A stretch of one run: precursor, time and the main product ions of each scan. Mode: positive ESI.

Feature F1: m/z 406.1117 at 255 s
m/z 334.1235 999, 406.1129 599, 335.1261 390, 362.1189 329, 403.2375 202, 361.1084 159, 388.0988 112, 363.1200 85, 404.2424 79, 197.1122 76, 233.0560 76, 345.1196 74, 389.1005 73, 148.9879 69, 164.9617 69, 211.1275 67, 86.0620 65, 403.2048 57, 212.1270 56, 209.0576 54, 129.0737 54, 167.0623 52.

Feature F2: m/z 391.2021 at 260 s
m/z 389.2122 999, 130.9757 53, 197.1087 49, 148.9888 38, 91.0220 34, 130.0386 31, 211.1260 31.

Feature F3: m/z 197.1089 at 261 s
m/z 154.0501 999, 98.0299 611, 124.0852 416, 197.1084 407, 169.1100 402, 70.0302 372, 72.0466 158, 100.0446 98, 111.9983 71, 153.0424 69, 126.0511 66, 125.0426 60, 130.9736 60, 141.1117 57, 125.0894 52, 137.0446 51, 155.0502 46, 82.0319 44, 134.0681 44, 112.9658 41, 195.0922 41.

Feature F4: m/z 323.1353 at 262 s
m/z 323.1343 999, 305.1992 298, 130.9752 153, 277.2006 131, 251.1087 123, 148.9877 92, 211.1232 58, 115.0088 57, 211.1495 56, 252.1169 55, 197.1552 55, 138.0303 53, 95.0181 51, 98.9516 49, 306.2026 45, 154.0635 44, 321.1921 44, 176.1198 40, 205.0221 39, 279.1931 39, 123.0537 38, 110.0421 37.

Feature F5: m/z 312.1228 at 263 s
m/z 185.0504 999, 167.0382 499, 266.1143 426, 213.0473 256, 295.0475 131, 248.1044 126, 186.0527 95, 195.0372 85, 267.1189 62, 168.0405 59, 298.0329 51, 194.0508 46, 280.0229 39, 140.0236 34.

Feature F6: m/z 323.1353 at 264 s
m/z 323.1355 999, 251.1083 302, 148.9868 118, 305.1968 101, 130.9743 78, 205.0171 68, 251.0299 67, 187.0049 58, 209.0432 48, 95.0534 47, 306.2002 46, 110.0422 45, 277.2044 45, 166.9982 41, 321.1912 41, 98.9505 41, 121.0740 40, 211.1560 38, 163.0853 36.

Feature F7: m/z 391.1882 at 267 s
m/z 391.1893 999, 374.1830 870, 359.1580 440, 211.0604 279, 375.1867 236, 335.1216 208, 318.1170 100, 360.1622 87, 227.0551 74, 389.2140 72, 376.1831 66, 154.9946 49, 336.1247 47, 303.0933 38, 195.0282 35, 361.1596 33, 126.9935 32, 212.0633 29, 130.9755 28, 181.0473 28, 165.0685 26, 319.1193 26.

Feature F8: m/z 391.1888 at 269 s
m/z 391.1880 999, 374.1820 842, 359.1593 308, 211.0606 235, 375.1876 219, 335.1208 212, 318.1148 95, 360.1597 75, 154.9939 62, 120.0518 61, 389.2104 60, 195.0643 54, 227.0538 53, 319.1212 49, 210.0550 48, 376.1852 45, 195.0280 39, 336.1241 38, 181.0471 37, 303.0957 34, 148.9867 33, 152.9761 32.

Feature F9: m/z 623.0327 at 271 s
m/z 540.0038 999, 623.0317 867, 477.9846 371, 558.0154 314, 393.9624 214, 475.9885 209, 455.9813 183, 413.9707 156, 415.9656 142, 331.9436 130, 541.0066 101, 351.9508 93, 457.9781 76, 289.9298 64, 353.9470 56, 269.9228 51, 373.9585 48, 290.9155 46, 352.9362 46, 395.9583 44, 291.9247 41, 287.9348 40.

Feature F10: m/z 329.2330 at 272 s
m/z 133.0348 999, 214.1986 773, 87.0231 455, 116.0060 335, 88.0069 246, 109.0724 225, 123.0902 158, 73.9892 152, 95.0532 150, 97.0709 130, 98.9768 109, 85.0686 87, 179.1600 84, 81.0372 82, 134.0378 81, 215.2020 74, 312.2055 68, 97.9918 65, 83.0530 45, 137.1073 42, 69.9950 38, 71.0502 36.

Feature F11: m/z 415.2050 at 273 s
m/z 119.0577 999, 120.0612 123, 135.0542 115, 107.0560 93, 91.0220 51.

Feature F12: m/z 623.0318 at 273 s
m/z 540.0045 999, 623.0317 958, 477.9846 352, 558.0141 305, 475.9894 201, 393.9641 200, 455.9829 183, 415.9664 131, 413.9706 125, 331.9430 110, 541.0062 103, 457.9786 62, 289.9304 59, 351.9516 59, 353.9454 52, 269.9233 41.

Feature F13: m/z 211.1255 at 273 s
m/z 211.1255 999, 138.1017 726, 154.0499 717, 98.0295 686, 70.0299 525, 114.0626 284, 183.1281 266, 86.0638 225, 155.1316 198, 127.0598 144, 153.0429 122, 148.9865 100, 194.0965 95, 72.0094 92, 167.1333 88, 92.9882 61, 140.1169 61, 139.1094 60, 126.0523 56, 167.0381 50, 197.1079 49, 137.0490 44.

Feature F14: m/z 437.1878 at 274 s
m/z 437.1876 999, 397.1736 115, 303.1072 28, 398.1778 26, 415.1844 17, 435.2653 9.

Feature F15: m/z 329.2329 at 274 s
m/z 133.0348 999, 214.1980 715, 116.0061 313, 87.0230 311, 73.9892 236, 88.0068 193, 109.0721 161, 215.2019 136, 123.0900 136, 95.0549 125, 312.2045 110, 97.9929 95, 81.0369 94, 83.0531 73, 197.1723 72, 71.0516 67, 98.9757 67, 179.1576 62, 97.0711 59, 69.9936 48, 88.0242 42, 134.0369 41.

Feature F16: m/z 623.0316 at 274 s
m/z 623.0311 999, 540.0034 975, 477.9843 386, 558.0136 314, 393.9632 210, 475.9891 192, 455.9829 168, 415.9657 144, 413.9702 144, 541.0058 110, 331.9448 105, 351.9514 74, 457.9782 65, 289.9296 62, 353.9464 53, 290.9158 50, 125.9648 41.

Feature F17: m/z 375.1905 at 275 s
m/z 375.1906 999, 358.1871 900, 343.1632 533, 359.1905 258, 211.0605 181, 344.1664 147, 319.1256 108, 302.1217 68, 179.0315 64, 360.1873 58, 154.9925 46, 195.0639 40, 345.1625 35, 212.0641 28.

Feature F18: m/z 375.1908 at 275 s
m/z 358.1871 999, 375.1904 963, 343.1632 715, 359.1903 303, 344.1662 197, 211.0602 194, 319.1254 110, 179.0313 91, 302.1219 80, 360.1877 66, 154.9925 56, 195.0640 49, 345.1636 43, 287.0970 37.

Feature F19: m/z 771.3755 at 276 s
m/z 397.1737 999, 398.1764 256, 415.1849 221, 399.1743 67, 416.1879 59.

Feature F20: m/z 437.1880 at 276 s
m/z 397.1734 999, 398.1758 219, 415.1842 205, 437.1867 170, 416.1872 43, 399.1747 37.

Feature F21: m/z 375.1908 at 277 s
m/z 358.1870 999, 375.1906 994, 343.1631 688, 359.1906 279, 211.0602 210, 344.1665 182, 319.1247 110, 179.0316 90, 302.1215 72, 360.1882 62, 154.9928 56, 195.0636 51, 345.1633 44, 212.0642 32, 287.0971 31.

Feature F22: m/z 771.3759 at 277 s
m/z 397.1739 999, 398.1769 232, 415.1851 217, 399.1749 67, 416.1886 54.

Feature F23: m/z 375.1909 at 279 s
m/z 358.1873 999, 375.1906 833, 343.1632 749, 359.1914 274, 211.0600 227, 344.1664 200, 319.1239 115, 179.0317 114, 302.1211 95, 154.9925 56, 360.1858 51, 287.0966 46, 195.0652 46, 320.1295 42, 345.1620 42, 212.0634 39.

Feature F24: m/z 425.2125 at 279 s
m/z 266.1143 999, 267.1182 242, 185.0506 229, 213.0480 183, 248.1024 119, 167.0379 82, 280.1305 64, 195.0351 47, 294.1109 47, 186.0528 37, 130.9755 35.

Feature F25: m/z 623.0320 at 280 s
m/z 540.0037 999, 623.0316 937, 477.9851 371, 558.0152 333, 393.9637 236, 475.9894 214, 455.9835 190, 413.9701 152, 415.9666 133, 541.0048 125, 331.9431 104, 351.9496 83, 289.9294 67, 457.9792 62, 353.9472 48, 269.9238 44, 287.9365 43, 329.9466 43, 395.9580 41, 373.9555 40.

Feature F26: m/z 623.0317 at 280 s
m/z 540.0042 999, 623.0308 928, 477.9844 407, 558.0148 318, 393.9635 234, 475.9888 223, 455.9818 182, 413.9696 145, 415.9675 134, 331.9439 110, 351.9508 97, 541.0052 95, 289.9308 74, 353.9460 48, 373.9576 48, 457.9802 47, 290.9153 46, 269.9225 45, 395.9603 44, 559.0159 44, 287.9354 43, 329.9486 42.

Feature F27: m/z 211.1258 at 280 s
m/z 211.1267 999, 98.0296 852, 154.0492 759, 138.1019 626, 70.0295 464, 183.1277 415, 86.0645 289, 114.0635 277, 155.1316 179, 155.0545 134, 153.0448 105, 167.0385 96, 127.0568 90, 184.1318 83, 150.0434 73, 126.0518 73, 111.9977 68, 166.0988 68, 209.1093 67, 130.9759 64, 167.0001 61, 92.9890 59.

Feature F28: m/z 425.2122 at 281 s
m/z 266.1148 999, 267.1179 261, 185.0505 251, 213.0480 219, 248.1022 112, 280.1313 64, 130.9762 61, 167.0382 60, 148.9874 58, 195.0356 48, 294.1106 40, 186.0525 39, 249.1059 33, 268.1216 32.

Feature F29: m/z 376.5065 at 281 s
m/z 358.1894 999, 130.9759 283, 223.0312 248, 343.1649 222, 148.9875 206, 211.0594 202, 319.1227 163, 167.0012 154, 359.1933 139, 129.0774 133, 120.0543 102, 134.9714 95, 360.1921 93, 211.1293 88, 123.0899 85, 110.0414 83, 344.1650 83, 302.1209 80, 131.9764 75, 374.2073 73, 154.9897 72, 177.0694 71.

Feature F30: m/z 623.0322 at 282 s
m/z 540.0040 999, 623.0319 966, 477.9851 400, 558.0148 341, 475.9898 254, 393.9637 251, 455.9834 237, 413.9695 147, 415.9656 144, 331.9438 139, 541.0064 106, 351.9497 105, 289.9305 72, 457.9787 60, 373.9554 55, 333.9383 54, 353.9474 54, 329.9468 53, 269.9242 50, 395.9587 48, 290.9154 45, 125.9648 44.

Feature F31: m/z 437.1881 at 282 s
m/z 437.1887 999, 211.1257 111, 312.2393 86, 435.2670 85, 303.1088 76, 183.1320 73, 266.2334 66, 229.1364 65, 110.0421 63, 203.1588 59, 397.1761 59, 201.1452 49, 279.1946 47, 163.1238 37, 135.0940 37, 202.9815 36, 434.2832 33, 120.0540 32.

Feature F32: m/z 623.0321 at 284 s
m/z 623.0310 999, 540.0038 983, 477.9847 368, 558.0150 345, 475.9890 223, 393.9630 203, 455.9818 194, 413.9697 130, 415.9655 125, 331.9435 105, 541.0065 98, 351.9494 72, 457.9754 63, 289.9304 60, 353.9458 48, 395.9589 47, 125.9645 40.

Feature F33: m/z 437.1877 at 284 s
m/z 437.1879 999, 211.1292 124, 229.1373 114, 435.2604 103, 303.1156 92, 326.1999 89, 183.1284 72, 120.0521 67, 110.0412 63, 201.1441 63, 109.0712 55, 434.2504 55, 176.9857 55, 312.2419 55, 189.1431 48, 206.0253 46, 373.2189 46, 84.0494 45, 205.1776 45, 171.0398 41, 390.0679 40, 70.0307 40.

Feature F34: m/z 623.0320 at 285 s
m/z 540.0032 999, 623.0319 865, 477.9854 371, 558.0145 328, 393.9632 218, 475.9885 216, 455.9816 205, 415.9654 145, 413.9705 144, 331.9427 134, 541.0058 102, 351.9520 95, 457.9799 73, 269.9221 61, 395.9585 59, 289.9329 57, 353.9462 54, 373.9550 51, 125.9639 47, 291.9256 47, 290.9152 46, 287.9348 46.

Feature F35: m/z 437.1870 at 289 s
m/z 280.1310 999, 437.1882 670, 435.2676 231, 213.0451 183, 185.0499 129, 229.1384 117, 167.0377 98, 281.1316 97, 326.1996 86, 212.0659 84, 140.0430 82, 211.1245 81, 435.2308 76, 308.1274 72, 349.1613 71, 195.0409 70, 166.9994 70, 183.1292 70, 136.0493 56, 70.0301 50, 262.1254 50, 130.9778 49.

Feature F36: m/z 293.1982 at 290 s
m/z 151.0880 999, 95.0187 160, 93.0383 144, 130.9749 100, 293.1962 98, 80.9994 85, 107.0558 83, 159.0929 77, 121.0750 74, 149.1096 67, 163.0913 64, 133.0707 64, 152.0903 61, 141.0646 60, 119.0604 54, 191.1220 53, 120.0526 53.

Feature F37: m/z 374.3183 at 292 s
m/z 255.2173 999, 256.2204 364, 130.9741 184, 148.9886 112, 167.0017 85, 374.3228 56, 223.0301 40, 358.1849 35, 181.1133 34, 85.0700 33, 71.0517 32, 205.0165 32, 95.0550 31.

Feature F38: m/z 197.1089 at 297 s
m/z 154.0494 999, 98.0291 613, 124.0848 556, 70.0301 426, 169.1118 415, 197.1072 397, 153.0432 260, 141.1133 193, 72.0453 149, 100.0456 148, 155.0529 83, 108.0229 67, 180.0830 51.

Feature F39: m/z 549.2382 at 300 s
m/z 475.1995 999, 476.2015 280, 547.3569 272, 493.2132 175, 419.1749 165, 457.1893 155, 229.1369 115, 437.1831 109, 547.2150 101, 477.2009 98, 546.3457 97, 494.2172 85, 148.9870 77, 183.1279 74, 420.1760 51, 211.1249 49, 365.1384 48, 120.0537 42, 171.0405 41, 458.1911 39, 547.4864 37, 279.1267 35.

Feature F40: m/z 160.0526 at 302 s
m/z 130.0378 999, 143.0486 317, 160.0532 238, 115.0249 186, 132.0544 135, 92.9891 111, 83.9817 96, 130.9742 85, 103.0232 67, 142.0398 65, 82.9499 54.

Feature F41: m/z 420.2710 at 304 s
m/z 130.9745 999, 179.0157 499, 148.9868 494, 167.0007 441, 312.2415 245, 211.1250 201, 112.9623 167, 196.0445 149, 119.9845 115, 299.2469 114, 86.0643 97, 415.9623 97, 122.0003 91, 123.0886 90, 266.2374 87, 129.0772 84, 106.9848 81, 344.2224 80, 178.0329 77, 88.9732 76, 223.0361 75, 290.9109 68.

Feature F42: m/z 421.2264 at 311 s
m/z 421.2257 999, 419.1755 707, 321.1329 670, 146.9569 578, 130.9749 491, 221.0368 442, 148.9883 409, 203.0252 175, 166.9987 139, 322.1356 115, 112.9624 105, 100.9620 70, 351.9493 70, 413.9757 69, 211.1325 68, 116.9577 60, 393.9572 60, 351.1784 59, 297.9744 54, 419.2375 54, 298.9798 53.

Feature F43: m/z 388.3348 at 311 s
m/z 283.2500 999, 132.0753 604, 284.2548 201, 388.3341 157, 114.0615 109, 150.0900 91, 167.0008 49, 133.0774 49, 88.0432 46, 95.0548 45, 130.9772 44, 148.9891 42.

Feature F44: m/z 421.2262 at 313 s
m/z 130.9743 999, 421.2252 898, 419.1754 728, 321.1313 689, 146.9577 646, 148.9871 513, 221.0374 444, 112.9618 190, 393.9552 163, 322.1334 138, 373.9591 124, 98.9462 121, 203.0241 114, 147.0947 111, 166.9995 109, 247.9263 100.

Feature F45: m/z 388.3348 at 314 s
m/z 283.2500 999, 132.0757 759, 284.2534 323, 388.3324 222, 130.9747 112, 114.0628 88, 133.0766 70, 107.0554 50.

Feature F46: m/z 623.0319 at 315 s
m/z 540.0039 999, 623.0316 904, 477.9848 378, 558.0148 346, 393.9634 222, 475.9895 201, 455.9818 179, 413.9714 145, 415.9681 130, 331.9443 115, 541.0061 91, 351.9505 80, 289.9314 73, 353.9464 56, 333.9394 55, 457.9794 50, 395.9594 45, 478.9784 44, 287.9354 43, 373.9552 42, 269.9225 41, 391.9674 41.

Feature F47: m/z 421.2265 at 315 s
m/z 130.9750 999, 148.9880 900, 421.2233 539, 146.9561 477, 167.0036 293, 321.1361 280, 211.1268 263, 393.9628 166, 187.0085 157, 419.1771 140, 155.0572 127, 58.9260 123.

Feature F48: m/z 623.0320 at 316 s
m/z 540.0040 999, 623.0322 901, 477.9853 368, 558.0140 326, 393.9627 223, 475.9910 207, 455.9819 195, 413.9698 158, 331.9435 130, 415.9666 130, 541.0064 106, 351.9511 82, 289.9308 64, 457.9802 58, 291.9257 50, 269.9230 49, 373.9553 47, 353.9461 44, 559.0188 42, 329.9478 41, 290.9141 37.

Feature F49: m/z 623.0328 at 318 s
m/z 540.0043 999, 623.0313 898, 477.9856 388, 558.0153 310, 393.9638 262, 475.9886 238, 455.9824 207, 413.9705 167, 415.9656 130, 331.9436 124, 541.0065 96, 351.9507 91, 457.9771 88, 289.9301 73, 353.9473 54, 395.9588 50, 333.9379 50, 373.9548 47, 329.9465 46, 269.9223 46, 290.9164 44, 287.9346 44.

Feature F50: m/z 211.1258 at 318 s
m/z 154.0506 999, 211.1272 929, 138.1028 900, 98.0296 850, 183.1284 521, 70.0302 367, 114.0635 338, 86.0636 263, 72.0070 148, 166.1008 148, 155.1317 137, 111.9983 123, 150.0418 110, 153.0432 110, 127.0614 93, 114.0265 91, 139.1096 81, 165.1126 61, 125.0447 54.

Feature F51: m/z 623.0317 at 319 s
m/z 540.0040 999, 623.0322 853, 477.9848 381, 558.0150 338, 393.9641 234, 455.9826 211, 475.9896 204, 415.9658 147, 413.9701 141, 331.9448 140, 541.0080 106, 351.9502 98, 289.9309 82, 457.9771 70, 373.9575 56, 269.9228 55, 291.9259 52, 353.9465 51, 125.9648 46, 478.9804 45, 290.9161 45, 287.9344 42.

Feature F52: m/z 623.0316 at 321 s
m/z 540.0035 999, 623.0314 964, 477.9848 379, 558.0143 329, 393.9632 216, 475.9890 197, 455.9822 187, 415.9655 138, 331.9418 114, 541.0053 108, 413.9710 105, 351.9516 85, 457.9789 63, 289.9302 58, 269.9233 51, 287.9352 44.

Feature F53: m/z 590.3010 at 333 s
m/z 311.2836 999, 312.2848 157, 244.0716 62, 510.3523 44, 547.2896 44, 511.3495 39, 313.2896 39.

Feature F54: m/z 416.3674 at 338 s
m/z 311.2832 999, 132.0756 673, 312.2863 316, 416.3661 289, 88.0438 79, 114.0602 66, 119.0565 51, 150.0885 50, 133.0798 48, 70.0300 46.

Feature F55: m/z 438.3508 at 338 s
m/z 438.3501 999, 395.1564 801, 132.0761 743, 229.1399 126, 396.1595 105, 326.1955 103, 303.1033 71, 133.0773 66, 211.1255 66, 323.2852 49.

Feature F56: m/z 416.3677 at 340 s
m/z 311.2824 999, 132.0754 906, 416.3658 242, 312.2874 168, 114.0621 130, 150.0908 104, 88.0442 87, 133.0757 76, 70.0296 64, 283.2492 58, 313.2886 53.

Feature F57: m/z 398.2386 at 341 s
m/z 398.2381 999, 396.1583 93, 396.2228 70, 395.1556 39.

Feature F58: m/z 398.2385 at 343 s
m/z 398.2377 999, 171.0387 40, 283.2491 40.

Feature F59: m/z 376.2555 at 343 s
m/z 145.0765 999, 159.0940 681, 119.0579 334, 376.2568 268, 185.1126 177, 86.0275 161, 117.0426 161, 131.0578 136, 146.0808 123, 160.0974 110, 120.0604 103, 270.1682 69, 130.9762 61, 148.9884 60, 157.0790 57, 230.1392 57, 118.0458 51, 186.1190 50, 112.0472 48, 138.0668 48, 133.0738 47, 223.0402 44.

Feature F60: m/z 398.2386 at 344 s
m/z 398.2376 999, 167.0004 59.

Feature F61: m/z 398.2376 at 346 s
m/z 398.2385 999, 311.2816 181.

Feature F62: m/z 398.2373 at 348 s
m/z 398.2374 999, 311.2859 602, 110.0442 129, 340.3495 95, 171.0381 92.

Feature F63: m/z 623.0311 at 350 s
m/z 540.0040 999, 623.0317 876, 477.9853 414, 558.0157 355, 393.9637 262, 475.9901 245, 455.9825 230, 415.9656 160, 413.9696 145, 331.9440 122, 351.9515 96, 541.0048 96, 457.9798 76, 289.9312 70, 269.9213 56, 353.9473 55, 125.9643 49, 395.9590 46, 287.9352 46, 373.9551 45, 290.9169 43, 329.9481 42.

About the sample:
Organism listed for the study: Skin microbe isolates
Instrument: impact HD
Extract: SPE HLB, 100% MeOH elution
Medium: TSB
Material: culture extract of skin isolate
Setting: human skin isolate
Study: Human Skin Microbiome Isolates
MassIVE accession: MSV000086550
